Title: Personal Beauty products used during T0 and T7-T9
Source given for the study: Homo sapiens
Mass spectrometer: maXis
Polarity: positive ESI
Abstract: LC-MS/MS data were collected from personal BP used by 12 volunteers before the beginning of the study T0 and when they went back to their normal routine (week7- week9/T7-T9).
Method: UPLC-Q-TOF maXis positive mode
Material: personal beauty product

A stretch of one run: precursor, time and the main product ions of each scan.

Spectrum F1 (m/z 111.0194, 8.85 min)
+++ [above 50% of base peak]: 88.0017 89.0023 97.0097 98.0086 100.0127 101.0100 109.0200
++ [15-50%]: 78.9981 96.0147 97.0597 102.0340 106.0141 107.0113 111.0193

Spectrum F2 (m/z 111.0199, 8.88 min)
+++ [above 50% of base peak]: 97.0078 98.0081 106.0203 109.0173
++ [15-50%]: 84.9955 88.0042 88.0204 89.0005 100.0101 111.0168
+ [below 15%]: 100.9506 106.0469

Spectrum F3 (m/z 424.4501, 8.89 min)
+++ [above 50% of base peak]: 424.4523
++ [15-50%]: 174.9895 236.0551 245.8555 246.1112 256.0557 281.1299 285.2917 294.8054 357.1448 359.2029 361.8376 362.8177 365.2832 377.2842 379.8488 381.7186 381.8157 384.7425 389.3654 395.2719 407.3827

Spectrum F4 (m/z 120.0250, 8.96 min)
+++ [above 50% of base peak]: 99.5115
++ [15-50%]: 109.5121
+ [below 15%]: 118.1345

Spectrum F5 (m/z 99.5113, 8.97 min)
+++ [above 50% of base peak]: 83.8829 91.5048 99.5095
++ [15-50%]: 84.2219

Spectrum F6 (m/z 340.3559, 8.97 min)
+++ [above 50% of base peak]: 340.3586
++ [15-50%]: 98.1085 109.1026 200.9969 213.1307 226.2147 228.8927 298.8847 324.1858 338.1168
+ [below 15%]: 139.1125 159.1872 188.9973 207.8325 257.1002 304.8359 338.3361

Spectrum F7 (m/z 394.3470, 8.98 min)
+++ [above 50% of base peak]: 394.3463
+ [below 15%]: 177.9737 184.8898 190.9031 196.1728 226.9568 228.8807 239.1409 251.1644 256.9536 265.8566 282.2142 297.1516 314.1738 322.2522 323.2531 326.9981 329.0685 349.1872 354.1979 366.0625 369.1805

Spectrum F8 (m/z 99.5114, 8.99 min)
+++ [above 50% of base peak]: 97.0072
++ [15-50%]: 78.9928
+ [below 15%]: 88.9423

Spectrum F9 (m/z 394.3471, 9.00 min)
+++ [above 50% of base peak]: 394.3474
++ [15-50%]: 90.9750 226.9538 322.2467 337.9669 346.7907 392.3091
+ [below 15%]: 182.9920 191.0251 236.1436 245.1453 252.1640 267.0833 295.8918 310.2851 323.2629 325.0956 355.2499 367.1892 368.1956 372.0316 392.3957

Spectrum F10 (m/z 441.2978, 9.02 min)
+++ [above 50% of base peak]: 81.8884 168.9156 174.9868 187.0971 232.8770 258.8307 293.1079 324.1786 324.8088 327.2821 371.2230 387.1247 388.2403 397.7499 421.3761
++ [15-50%]: 182.8952 210.1085 301.2160 387.2108 390.2799 400.2357 439.3441

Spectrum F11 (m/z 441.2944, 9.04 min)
+++ [above 50% of base peak]: 441.3000
++ [15-50%]: 80.9554 144.0822 170.9990 234.0430 263.8695 275.8807 293.1414 303.2234 303.8330 305.0783 306.8517 323.7021 324.7975 356.2317 357.2868 363.9311 375.1934 389.7060 400.7721 437.0710 439.2849

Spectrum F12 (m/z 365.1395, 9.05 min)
+++ [above 50% of base peak]: 89.0603 90.9767 115.1349 149.0205 149.0569 151.1003 187.1321 241.0009 244.1063 280.9059 296.2504 298.8600 308.1451 310.0710 319.2815 331.1411 360.8769 363.2283
++ [15-50%]: 243.0917 253.2982 347.2759

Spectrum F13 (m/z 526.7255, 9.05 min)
+++ [above 50% of base peak]: 139.0442 181.9524 185.8832 209.9093 219.2333 242.1565 271.2245 283.1629 283.2064 315.2771 336.8889 357.2824 358.2607 382.3434 446.7287 468.6819 478.7766 485.3807 485.6874 510.2133
++ [15-50%]: 158.9838 208.9082

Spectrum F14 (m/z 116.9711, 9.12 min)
+++ [above 50% of base peak]: 116.9726 117.0887

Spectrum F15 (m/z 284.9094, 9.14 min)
+++ [above 50% of base peak]: 218.9187 238.8763 253.8873 261.8935 279.9011
++ [15-50%]: 82.9423 103.0789 116.9661 127.9680 171.1344 186.8849 215.8235 215.8849 217.8786 221.0150 223.1422 233.9039 235.8930 245.1824 252.9126 269.9563
+ [below 15%]: 263.9053

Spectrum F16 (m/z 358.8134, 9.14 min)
+++ [above 50% of base peak]: 190.9044
++ [15-50%]: 132.9864 163.0732 178.0903 190.9260 191.9042 206.9991 207.0449 221.9914 233.9003 234.1983 242.8488 249.1894 253.1845 294.8596 357.1803

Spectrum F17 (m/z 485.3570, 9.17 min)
+++ [above 50% of base peak]: 80.9448 441.2972 442.3016 469.8193 483.3979
++ [15-50%]: 210.8178 222.0862 257.0935 262.8245 306.8033 310.8769 335.8173 352.8070 379.7777 382.3709 401.3458 412.7364 419.2523 452.3351 462.4070 470.7979 485.3606

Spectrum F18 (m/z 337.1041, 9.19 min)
+++ [above 50% of base peak]: 168.0407 337.1023
++ [15-50%]: 136.1203 158.9639 184.8901

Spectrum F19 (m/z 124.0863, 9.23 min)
+++ [above 50% of base peak]: 124.0859
+ [below 15%]: 121.9920

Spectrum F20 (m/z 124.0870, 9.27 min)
+++ [above 50% of base peak]: 124.0868
+ [below 15%]: 104.9545

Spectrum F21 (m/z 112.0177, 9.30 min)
+++ [above 50% of base peak]: 88.0056 89.0006 98.0102 101.0097 110.0163
++ [15-50%]: 97.0051 100.0121

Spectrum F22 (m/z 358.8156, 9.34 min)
+++ [above 50% of base peak]: 190.9027
++ [15-50%]: 151.0591 185.8917 188.9071 233.0470 255.1975 276.9026 282.8324 288.8419 353.1175 356.1761 357.1878
+ [below 15%]: 195.1606 317.9308

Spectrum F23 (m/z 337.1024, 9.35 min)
+++ [above 50% of base peak]: 337.1040
++ [15-50%]: 184.8873 200.8530 201.0925 233.9026 269.9661 316.1358 319.2859
+ [below 15%]: 151.0980 191.8914 208.9142 247.7510 335.1510

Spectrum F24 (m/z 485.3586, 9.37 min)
+++ [above 50% of base peak]: 485.3626
++ [15-50%]: 159.9684 284.8556 288.8590 350.3103 483.4004
+ [below 15%]: 133.0875 158.9642 190.9017 208.9720 216.9199 319.0273 337.2074 370.7907 374.8750 400.2640 403.8556 418.7038 440.8418 440.9712 452.3445 483.0068

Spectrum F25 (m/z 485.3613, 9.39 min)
+++ [above 50% of base peak]: 485.3605
+ [below 15%]: 171.0229 180.8738 196.9311 198.0458 231.7985 236.0645 248.8730 284.8086 316.8048 331.0335 337.1052 377.2073 404.7430 418.8340 440.8000 441.3428 451.7865 459.7698 467.3501 481.8104 482.8364

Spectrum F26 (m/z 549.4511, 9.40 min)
+++ [above 50% of base peak]: 549.4482
++ [15-50%]: 293.2057 547.4346
+ [below 15%]: 120.9560 120.9888 184.8904 195.1746 209.1560 239.1165 240.9645 242.8569 249.9405 256.2563 308.8583 319.9405 338.8266 469.4540 472.4870 472.8717 510.1788 527.9922 529.9995

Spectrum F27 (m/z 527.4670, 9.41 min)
+++ [above 50% of base peak]: 208.9117 271.2264
++ [15-50%]: 84.0943 89.0568 111.1200 127.0837 139.1079 151.1129 159.1196 162.9035 190.9021 192.9066 193.1938 206.8765 254.2110 257.2407 273.8019 285.8194 379.8181 450.8109 481.7624 509.4466

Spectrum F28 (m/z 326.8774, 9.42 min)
+++ [above 50% of base peak]: 90.9788 158.9611 169.2026 243.8842 245.8882 261.9012
++ [15-50%]: 147.0108 204.8654 212.9102 215.8880 233.9097 248.8980 252.9129 256.8835 262.8958 264.8884 279.9067 281.8937 305.6939 323.7744 325.2463 325.2714

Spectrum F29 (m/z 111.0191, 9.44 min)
+++ [above 50% of base peak]: 109.0176
++ [15-50%]: 99.9107

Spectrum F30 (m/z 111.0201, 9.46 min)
+++ [above 50% of base peak]: 98.0021 100.0079 111.0172
++ [15-50%]: 97.0088

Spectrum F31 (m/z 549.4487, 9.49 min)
+++ [above 50% of base peak]: 549.4441
++ [15-50%]: 107.0833 158.9691
+ [below 15%]: 80.9484 226.9478 291.1876 293.2060 294.2118 298.8538 366.7551 426.7596 444.7234 445.7259 486.4729 502.4218 528.9880 529.1115 533.5703 545.9528 546.3731 547.3240 547.4338

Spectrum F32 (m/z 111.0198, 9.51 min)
+++ [above 50% of base peak]: 88.0019 92.0363 97.0130 97.9571 98.0063 100.0081 100.9587 106.0164 108.1270 111.0184
++ [15-50%]: 88.0187

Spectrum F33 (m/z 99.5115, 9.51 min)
+++ [above 50% of base peak]: 88.0038 99.5109
++ [15-50%]: 92.5080 97.9492

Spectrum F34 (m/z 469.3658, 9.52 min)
+++ [above 50% of base peak]: 469.3663
++ [15-50%]: 181.9450
+ [below 15%]: 90.9827 104.9709 168.0437 220.0326 230.0163 255.2170 267.0968 295.0858 298.9883 350.8057 352.7928 356.1693 369.2079 424.7217 431.3766 454.4190 467.2860 467.3634 467.5353 467.8448

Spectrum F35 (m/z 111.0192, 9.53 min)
+++ [above 50% of base peak]: 93.9572 100.0080
++ [15-50%]: 88.0037

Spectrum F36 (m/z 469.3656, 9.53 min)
+++ [above 50% of base peak]: 469.3660
+ [below 15%]: 160.9555 171.0592 203.1107 207.1053 229.1395 252.8845 296.8605 321.3323 339.8152 387.9899 400.8129 407.7160 410.7886 440.2365 448.8754 450.4858 466.2889 467.0921 467.3714 467.5326 467.8486

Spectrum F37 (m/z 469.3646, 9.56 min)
+++ [above 50% of base peak]: 469.3630
+ [below 15%]: 136.0716 149.0960 190.0207 198.8857 219.9053 234.8988 242.9247 247.1289 272.8123 284.8217 285.8090 318.7855 331.0223 352.8036 424.7249 426.7307 451.3508 465.2888 467.4140 467.4999 467.5343

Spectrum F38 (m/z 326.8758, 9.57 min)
+++ [above 50% of base peak]: 90.9759 158.9634
++ [15-50%]: 90.8612 147.0133 188.9043 190.9016 215.8909 220.8586 233.8964 235.8931 240.8840 246.8852 252.9254 261.8935 262.8956 279.9054 280.9131 281.9044 286.9259 293.1010 325.2675
+ [below 15%]: 159.0367

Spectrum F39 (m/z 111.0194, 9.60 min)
+++ [above 50% of base peak]: 109.0203
++ [15-50%]: 79.9959 97.0086 100.0121 101.0102
+ [below 15%]: 100.0733 100.9144 106.0118

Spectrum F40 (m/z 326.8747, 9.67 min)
+++ [above 50% of base peak]: 90.9755 158.9615 263.8921 281.9133
++ [15-50%]: 82.9441 111.9239 118.9677 139.9836 174.9366 191.9052 232.8665 233.9276 243.8674 244.1158 249.8960 262.8954 279.9108 281.8266 284.9053 285.8087 325.2350 325.3282

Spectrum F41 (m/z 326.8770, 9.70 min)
+++ [above 50% of base peak]: 90.9767 150.9561 158.9650 161.0434 284.9991
++ [15-50%]: 107.9653 135.0021 202.8724 210.8800 213.0113 218.9215 233.9073 234.9045 236.9627 238.8792 243.8790 251.9143 261.8870 263.8825 281.8998 284.9018 325.2742

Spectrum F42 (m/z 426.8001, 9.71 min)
+++ [above 50% of base peak]: 90.9737 137.0634 165.0876 205.1189 425.2284
++ [15-50%]: 120.9862 177.0861 190.8984 191.8995 217.1191 231.8766 235.9050 242.8500 258.9039 271.2446 299.3449 312.8251 381.3218 394.2758 425.2981
+ [below 15%]: 408.8639 419.4922

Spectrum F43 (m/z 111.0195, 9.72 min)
+++ [above 50% of base peak]: 97.0074
++ [15-50%]: 89.0023 100.9565 109.0202 111.0213
+ [below 15%]: 78.0714 100.0317

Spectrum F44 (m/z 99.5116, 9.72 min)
+++ [above 50% of base peak]: 82.9351

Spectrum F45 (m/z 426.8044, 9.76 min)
+++ [above 50% of base peak]: 90.9765 140.0640 178.1014 220.8503 229.1579 256.9604
++ [15-50%]: 128.1551 132.9868 165.0880 166.0908 171.1141 177.0920 184.8832 190.0184 205.1228 216.9237 242.8479 258.8921 284.8056 303.1242 371.8676 388.7858

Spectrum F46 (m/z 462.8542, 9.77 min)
+++ [above 50% of base peak]: 226.9559
++ [15-50%]: 80.9486 82.9444 90.9752 153.9959 158.9683 168.0309 182.8984 184.8880 190.0213 191.9031 233.8768 246.1243 253.8755 257.1805 296.8645 342.1985 378.9165 415.8334 421.3528
+ [below 15%]: 259.0106 460.5211

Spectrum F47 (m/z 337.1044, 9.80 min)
+++ [above 50% of base peak]: 337.0999
++ [15-50%]: 89.0642 208.9142 226.9549 291.9380 294.9485 304.1141 304.3083
+ [below 15%]: 142.9392 242.8472

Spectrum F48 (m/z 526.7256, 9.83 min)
+++ [above 50% of base peak]: 150.1125 184.8890 188.9098 190.9057 191.9027 208.9078 252.8401 276.1422 284.7983 295.0922 336.8240 352.7888 368.9437 441.9232 447.7345 479.1649 479.4130 480.5105 483.9725 487.3635
++ [15-50%]: 177.1129 445.7344

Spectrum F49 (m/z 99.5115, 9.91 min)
+++ [above 50% of base peak]: 88.0013 98.0088
++ [15-50%]: 79.9995 97.0087

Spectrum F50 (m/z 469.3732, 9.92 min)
+++ [above 50% of base peak]: 188.1043 200.9495 352.7990 466.5405 469.3735
++ [15-50%]: 168.8093 184.8898 202.8582 233.8819 245.1480 252.8681 259.8836 268.9640 271.0023 302.8185 336.9218 353.7967 358.9271 368.9926 413.1158 467.5250 467.8303

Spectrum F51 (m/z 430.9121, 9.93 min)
+++ [above 50% of base peak]: 226.9508
++ [15-50%]: 90.9759 158.9638 226.9841 279.8246 362.9348 429.3878
+ [below 15%]: 158.0379 164.9114 165.0876 182.8951 195.0633 227.9581 228.9545 258.0157 263.1148 282.9827 306.9184 366.2145 428.3132 428.3708 429.3095

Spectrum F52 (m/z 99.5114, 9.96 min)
+++ [above 50% of base peak]: 88.0048 97.0091 98.0065
++ [15-50%]: 74.9387 76.9328 86.9994 89.0030
+ [below 15%]: 78.9999 79.0140 97.0285

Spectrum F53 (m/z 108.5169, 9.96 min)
+++ [above 50% of base peak]: 98.0123
++ [15-50%]: 86.0065 87.0045 89.0097
+ [below 15%]: 74.9381 78.9964 88.0055 89.9482 90.9476 95.0335 97.0069 98.0711 98.9590 99.9364 99.9742 105.0176 106.0326

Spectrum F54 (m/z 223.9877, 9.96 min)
+++ [above 50% of base peak]: 114.9565 115.9612 116.9691 141.9601 143.9572 161.9697 179.9795 184.9838 200.9723 223.9896
++ [15-50%]: 96.9756 98.9621 99.9742 137.9654 138.9671 140.9973 159.9720 177.9605 182.9615 182.9851 183.9884 203.0007

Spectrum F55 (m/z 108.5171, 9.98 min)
+++ [above 50% of base peak]: 87.0039 98.0141
++ [15-50%]: 86.0035 90.9473 96.0095
+ [below 15%]: 77.9956 86.0278 89.0082 89.9388 89.9599 95.0122 97.0115 98.9629 99.0124 99.9503 100.0142 100.9785 106.0141

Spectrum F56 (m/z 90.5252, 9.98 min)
+++ [above 50% of base peak]: 88.0231
++ [15-50%]: 79.0172 87.0012 88.0017
+ [below 15%]: 79.0017 79.1130 79.9943 80.0138 81.0128 87.9756 88.0521 88.9986

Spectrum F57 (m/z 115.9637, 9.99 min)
+++ [above 50% of base peak]: 106.9434 112.0123 112.9484 115.9633
++ [15-50%]: 104.0176

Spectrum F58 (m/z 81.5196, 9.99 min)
+++ [above 50% of base peak]: 79.0164
++ [15-50%]: 78.9787 79.0971
+ [below 15%]: 79.0688 79.9018

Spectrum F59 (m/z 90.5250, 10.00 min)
+++ [above 50% of base peak]: 79.0165 88.0223
++ [15-50%]: 87.0042 88.0043

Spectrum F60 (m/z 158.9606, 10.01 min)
+++ [above 50% of base peak]: 97.9679 141.9582
++ [15-50%]: 99.9454 113.9638 128.9488 131.9725
+ [below 15%]: 80.0066 89.9395 90.9468 106.9781 106.9925 110.8536 117.9583 118.9425 133.9899 135.9426 135.9925 143.0769 148.9776 149.9840 153.9539 155.9701
